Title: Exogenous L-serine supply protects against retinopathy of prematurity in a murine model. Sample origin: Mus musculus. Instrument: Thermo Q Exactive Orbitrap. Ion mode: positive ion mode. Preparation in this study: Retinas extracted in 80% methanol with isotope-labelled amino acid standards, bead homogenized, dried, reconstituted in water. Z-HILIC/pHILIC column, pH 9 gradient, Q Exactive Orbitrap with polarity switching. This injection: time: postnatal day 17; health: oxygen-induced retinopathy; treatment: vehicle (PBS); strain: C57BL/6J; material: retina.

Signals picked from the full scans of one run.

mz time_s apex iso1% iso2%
231.1693 503 3.4e4 - -
238.0735 503 3.3e4 - -
171.0757 503 2.7e4 - -
166.0469 503 2.2e4 - -
170.0594 504 2.4e5 10 -
261.1435 504 2.1e5 13 -
184.0574 504 1.7e5 11 -
243.0520 504 1.3e5 11 -
91.0546 504 1.1e5 - -
409.1858 504 1.0e5 15 -
143.0726 504 9.4e4 - -
117.0573 504 8.8e4 - -
249.0600 504 7.0e4 - -
206.0938 504 5.1e4 - -
160.0751 504 4.6e4 - -
245.1485 504 4.3e4 - -
189.0668 504 4.1e4 - -
366.9685 504 3.1e4 - -
131.0466 504 2.4e4 - -
144.0652 506 1.6e5 - -
99.0443 506 6.8e4 - -
105.9535 506 5.3e4 - -
95.0131 506 3.9e4 - -
98.0603 506 2.9e4 - -
88.4433 506 2.7e4 - -
84.5479 506 2.5e4 - -
135.0295 507 1.7e5 - -
163.0726 507 9.4e4 - -
213.1127 507 9.2e4 - -
201.0863 507 4.4e4 - -
218.1126 507 3.8e4 - -
184.0627 507 3.1e4 - -
159.0761 507 3.1e4 - -
234.9173 507 2.3e4 - -
162.6439 507 2.2e4 - -
276.1795 508 2.2e5 16 -
152.0231 508 1.9e5 - -
168.0893 508 1.3e5 - -
442.1181 508 1.2e5 16 -
86.1116 508 6.4e4 - -
246.1327 508 2.7e4 - -
145.9788 508 2.5e4 - -
732.5517 508 2.4e4 59 -
136.0633 508 2.2e4 - -
162.1133 510 2.6e5 - -
313.1243 510 1.4e5 12 -
132.1293 510 1.1e5 - -
132.0747 510 7.5e4 - -
267.0577 510 7.4e4 - -
80.0500 510 7.3e4 - -
86.0827 510 6.5e4 - -
84.0589 510 6.1e4 - -
130.0768 510 5.8e4 - -
79.0421 510 5.6e4 - -
116.0936 510 2.9e4 - -
78.3443 510 2.8e4 - -
74.0871 511 4.9e4 - -
87.0939 511 3.1e4 - -
84.5471 511 3.0e4 - -
136.0328 511 2.8e4 - -
69.0704 514 1.2e5 - -
138.1154 514 1.1e5 - -
147.0104 514 1.0e5 - -
283.1502 514 9.4e4 - -
158.0442 514 9.0e4 - -
395.1041 514 8.1e4 17 -
155.0098 514 7.7e4 - -
184.0632 514 6.1e4 - -
290.1673 514 4.3e4 - -
210.0783 514 3.2e4 - -
78.3445 514 2.8e4 - -
245.0757 514 2.5e4 - -
88.0397 514 2.4e4 - -
69.8812 514 2.2e4 - -
110.0350 515 2.6e5 - -
303.1050 515 2.2e5 13 -
175.0707 515 1.7e5 - -
98.9844 515 7.4e4 - -
91.1073 515 6.2e4 - -
133.0987 515 3.7e4 - -
134.0459 515 3.4e4 - -
174.0795 515 2.8e4 - -
341.0608 515 2.4e4 - -
78.3434 515 2.3e4 - -
221.7896 515 2.3e4 - -
151.5422 515 2.2e4 - -
255.0038 516 4.6e4 - -
145.0131 516 4.2e4 - -
109.0510 516 3.0e4 - -
132.9644 516 2.9e4 - -
152.5725 516 2.2e4 - -
105.9538 517 5.7e4 - -
175.0350 517 3.9e4 - -
175.0530 517 3.4e4 - -
307.1204 517 3.4e4 - -
197.1138 517 2.4e4 - -
273.1295 517 2.3e4 - -
89.1077 517 2.2e4 - -
301.1065 519 1.2e5 - -
253.0057 519 5.6e4 - -
134.0310 519 5.5e4 - -
151.0550 519 5.3e4 - -
285.0819 519 4.4e4 - -
139.9875 519 3.9e4 - -
196.0198 519 3.6e4 - -
85.0111 519 3.3e4 - -
128.0454 519 3.3e4 - -
234.0785 519 3.2e4 - -
78.3451 519 2.6e4 - -
115.0212 519 2.5e4 - -
252.1081 519 2.2e4 - -
151.0575 520 1.4e5 - -
194.0214 520 4.4e4 - -
105.0007 520 4.0e4 - -
155.0746 520 3.9e4 - -
105.0371 520 3.8e4 - -
307.0636 520 3.6e4 - -
89.0423 520 3.0e4 - -
136.0138 520 2.3e4 - -
155.0683 521 2.5e5 - -
107.0656 521 8.5e4 - -
140.0440 521 7.7e4 - -
91.0401 521 6.7e4 - -
100.0508 521 3.8e4 - -
193.0011 521 2.7e4 - -
161.0915 521 2.4e4 - -
156.1064 523 5.9e4 - -
157.0709 523 3.8e4 - -
207.0167 523 2.5e4 - -
108.0601 523 2.3e4 - -
84.5471 523 2.3e4 - -
100.0218 523 2.3e4 - -
150.0917 524 1.7e5 - -
224.0579 524 1.2e5 - -
150.0254 524 1.1e5 - -
417.1225 524 7.0e4 - -
228.0347 524 5.7e4 - -
111.0555 524 5.5e4 - -
202.1177 524 4.0e4 - -
213.1225 524 3.6e4 - -
169.0350 524 3.0e4 - -
512.1722 524 2.8e4 - -
168.0761 526 1.7e5 7 -
113.0476 526 1.3e5 - -
228.0969 526 7.6e4 - -
246.0957 526 2.6e4 - -
244.0225 526 2.3e4 - -
139.0199 527 3.9e4 - -
132.0947 528 6.6e4 - -
177.0874 528 4.1e4 - -
282.0476 530 1.4e5 - -
93.0451 530 8.5e4 - -
509.1587 530 7.0e4 18 -
95.0243 530 7.0e4 - -
172.0961 530 6.2e4 - -
94.0403 530 5.8e4 - -
245.0889 530 3.0e4 - -
140.0469 530 2.4e4 - -
250.9867 531 4.6e4 - -
256.0958 531 2.4e4 - -
112.0291 534 1.4e5 6 -
147.0104 534 1.2e5 - -
112.0723 534 8.5e4 - -
156.9835 534 5.2e4 - -
80.9483 534 4.2e4 - -
266.0684 534 3.9e4 - -
166.0205 534 3.0e4 - -
159.0760 534 2.4e4 - -
378.1318 535 3.7e4 - -
130.0608 535 3.6e4 - -
713.0642 535 2.3e4 - -
197.9877 536 1.9e5 - -
223.0444 536 9.9e4 - -
199.0080 536 6.1e4 - -
174.9719 536 3.7e4 - -
259.1028 536 2.2e4 - -
141.0346 538 3.5e4 - -
141.0950 538 2.3e4 - -
388.0713 539 5.6e4 - -
174.0380 540 8.9e4 - -
142.0626 540 3.3e4 - -
152.0208 542 1.3e5 - -
204.0860 542 8.6e4 - -
186.0754 542 5.3e4 - -
223.0737 542 2.6e4 - -
605.1451 543 5.3e4 - -
105.9534 543 3.3e4 - -
114.0663 543 2.9e4 - -
444.6170 543 2.6e4 - -
151.5416 543 2.6e4 - -
152.0888 544 1.9e5 15 -
527.1827 544 8.7e4 22 -
129.1021 544 8.3e4 - -
240.1082 544 7.0e4 - -
835.6014 544 3.4e4 - -
387.0460 544 2.5e4 - -
152.5723 544 2.5e4 - -
96.0447 544 2.3e4 - -
217.1175 546 1.3e5 13 -
310.1135 546 9.3e4 18 -
206.0473 546 5.7e4 - -
346.0534 546 3.8e4 - -
372.1978 546 3.4e4 - -
151.5427 546 2.9e4 - -
136.0269 546 2.9e4 - -
398.1292 546 2.8e4 - -
84.5481 546 2.6e4 - -
404.1219 546 2.6e4 - -
222.0964 546 2.4e4 - -
134.0459 547 6.9e4 - -
128.0453 547 5.2e4 - -
136.0424 547 4.7e4 - -
177.0863 547 3.5e4 - -
115.0947 547 3.0e4 - -
136.0138 547 2.7e4 - -
199.0627 547 2.2e4 - -
285.1130 548 2.1e5 - -
430.1557 548 8.8e4 - -
109.0510 548 5.4e4 - -
562.1910 548 4.9e4 - -
170.0640 548 3.2e4 - -
170.0958 550 4.7e4 - -
574.2087 550 3.3e4 - -
151.0480 551 2.8e4 - -
151.5399 551 2.5e4 - -
152.5750 551 2.4e4 - -
284.1823 552 1.6e5 - -
90.0553 552 1.5e5 - -
284.0087 552 1.5e5 - -
188.0367 552 9.1e4 - -
160.0964 552 5.7e4 - -
257.1234 552 4.0e4 - -
168.0650 552 2.4e4 - -
154.0434 552 2.4e4 - -
88.4440 552 2.2e4 - -
142.0859 554 2.6e4 - -
574.0935 555 1.4e5 19 -
300.1195 555 1.2e5 - -
212.0909 555 5.3e4 - -
104.1072 555 2.7e4 - -
145.1049 556 1.5e5 - -
120.0655 556 8.3e4 - -
224.1120 556 6.7e4 - -
324.0518 556 4.0e4 - -
227.1129 556 3.6e4 - -
217.0675 556 3.2e4 - -
145.0137 556 2.9e4 - -
198.1230 556 2.7e4 - -
188.0910 556 2.5e4 - -
457.1891 556 2.5e4 - -
273.0472 556 2.4e4 - -
73.0765 557 2.6e5 - -
98.0715 557 1.6e5 - -
101.0712 557 9.4e4 - -
103.9554 557 8.9e4 - -
75.1003 557 7.6e4 - -
84.0561 557 6.5e4 - -
139.1226 557 6.0e4 - -
112.0870 557 5.7e4 - -
88.0509 557 5.3e4 - -
213.1259 557 4.6e4 - -
115.1230 557 4.4e4 - -
140.0816 557 4.1e4 - -
74.1085 557 2.7e4 - -
85.0765 557 2.4e4 - -
372.1493 557 2.4e4 - -
130.0609 557 2.2e4 - -
113.0347 559 5.2e4 - -
95.0243 559 3.8e4 - -
267.1329 559 3.2e4 - -
328.0616 559 2.8e4 - -
257.0733 560 6.0e4 - -
123.9642 560 4.7e4 - -
144.9502 561 3.4e4 - -
187.1071 563 2.4e5 8 -
139.0975 563 4.6e4 - -
246.0938 563 4.2e4 - -
144.9506 563 3.6e4 - -
263.0366 563 3.4e4 - -
218.0470 563 2.5e4 - -
254.0682 564 2.1e5 - -
145.9851 565 1.5e5 - -
237.9103 565 5.9e4 - -
132.9644 565 3.2e4 - -
307.0830 567 1.7e5 - -
86.0604 567 8.6e4 - -
147.9832 567 8.5e4 - -
100.1109 567 5.0e4 - -
100.6279 567 4.1e4 - -
248.1230 567 3.8e4 - -
204.9254 568 2.3e5 - -
88.4428 568 9.9e4 - -
349.0731 568 6.0e4 - -
323.0570 568 5.7e4 - -
244.0782 569 1.3e5 - -
204.1612 569 7.8e4 - -
118.4395 569 6.6e4 - -
69.8805 569 6.4e4 - -
203.9122 569 5.8e4 - -
117.7336 569 5.7e4 - -
157.2307 569 4.9e4 - -
204.1892 569 4.7e4 - -
203.3229 571 2.3e5 - -
204.9272 571 1.9e5 - -
203.9169 571 9.4e4 - -
83.7911 571 6.4e4 - -
84.5477 571 6.0e4 - -
78.3430 571 5.9e4 - -
88.4418 571 5.8e4 - -
79.5336 571 5.3e4 - -
69.8554 571 5.0e4 - -
78.3456 571 4.6e4 - -
69.3281 571 4.4e4 - -
92.6591 571 4.1e4 - -
78.3766 571 4.0e4 - -
115.5733 571 3.9e4 - -
69.8827 571 3.8e4 - -
69.8796 571 3.6e4 - -
78.3469 571 3.3e4 - -
90.4915 571 3.3e4 - -
102.0910 572 1.8e5 - -
84.5482 572 1.5e5 - -
407.2379 572 1.4e5 - -
100.1117 572 1.4e5 - -
78.3436 572 1.2e5 - -
162.1119 572 1.1e5 - -
103.9554 572 1.1e5 - -
100.6291 572 9.5e4 - -
462.0744 572 9.1e4 - -
199.1798 572 8.3e4 - -
279.5255 572 7.0e4 - -
78.3139 572 6.8e4 - -
115.5168 572 6.6e4 - -
69.8811 572 6.6e4 - -
489.2221 572 6.5e4 - -
133.9728 572 6.4e4 - -
905.6689 572 5.8e4 - -
91.6864 572 5.6e4 - -
115.4627 572 4.9e4 - -
82.5408 572 4.8e4 - -
68.0760 572 4.6e4 - -
86.8226 572 4.3e4 - -
100.5841 572 4.3e4 - -
82.9541 572 4.1e4 - -
78.3753 572 4.1e4 - -
91.2056 572 3.9e4 - -
203.3191 574 2.0e5 - -
204.9299 574 2.0e5 - -
84.5485 574 1.4e5 - -
85.0148 574 1.1e5 - -
157.2330 574 9.5e4 - -
133.9745 574 8.8e4 - -
115.5187 574 8.6e4 - -
187.1208 574 7.6e4 - -
117.7346 574 7.5e4 - -
204.3283 574 7.3e4 - -
78.3136 574 7.2e4 - -
83.0608 574 6.9e4 - -
121.7496 574 6.5e4 - -
69.8553 574 6.3e4 - -
628.9325 574 6.3e4 - -
87.2682 574 6.2e4 - -
226.4165 574 6.1e4 - -
84.3845 574 5.9e4 - -
204.2721 574 5.9e4 - -
118.4410 574 5.8e4 - -
90.0917 574 5.7e4 - -
88.4445 574 5.5e4 - -
88.8580 574 5.3e4 - -
84.4270 574 5.1e4 - -
84.6406 574 4.6e4 - -
83.3709 574 4.0e4 - -
86.8220 574 3.5e4 - -
85.0400 574 3.1e4 - -
78.7597 574 3.0e4 - -
258.1074 575 2.0e5 - -
98.9844 575 2.0e5 - -
204.2813 575 1.4e5 - -
88.4436 575 9.0e4 - -
78.3449 575 8.9e4 - -
353.7759 575 8.4e4 - -
67.6154 575 6.9e4 - -
102.0899 575 5.9e4 - -
229.1539 575 5.6e4 - -
93.8970 575 5.5e4 - -
100.6302 575 5.1e4 - -
86.1592 575 4.6e4 - -
85.0704 575 4.3e4 - -
82.1303 575 3.8e4 - -
87.7183 575 3.5e4 - -
69.8821 575 3.2e4 - -
229.0495 576 2.0e5 - -
203.3243 576 1.6e5 - -
74.0242 576 1.5e5 - -
139.0175 576 1.4e5 - -
305.0460 576 1.1e5 - -
69.8816 576 8.1e4 - -
74.0605 576 6.4e4 - -
133.9738 576 6.0e4 - -
206.0472 578 1.6e5 - -
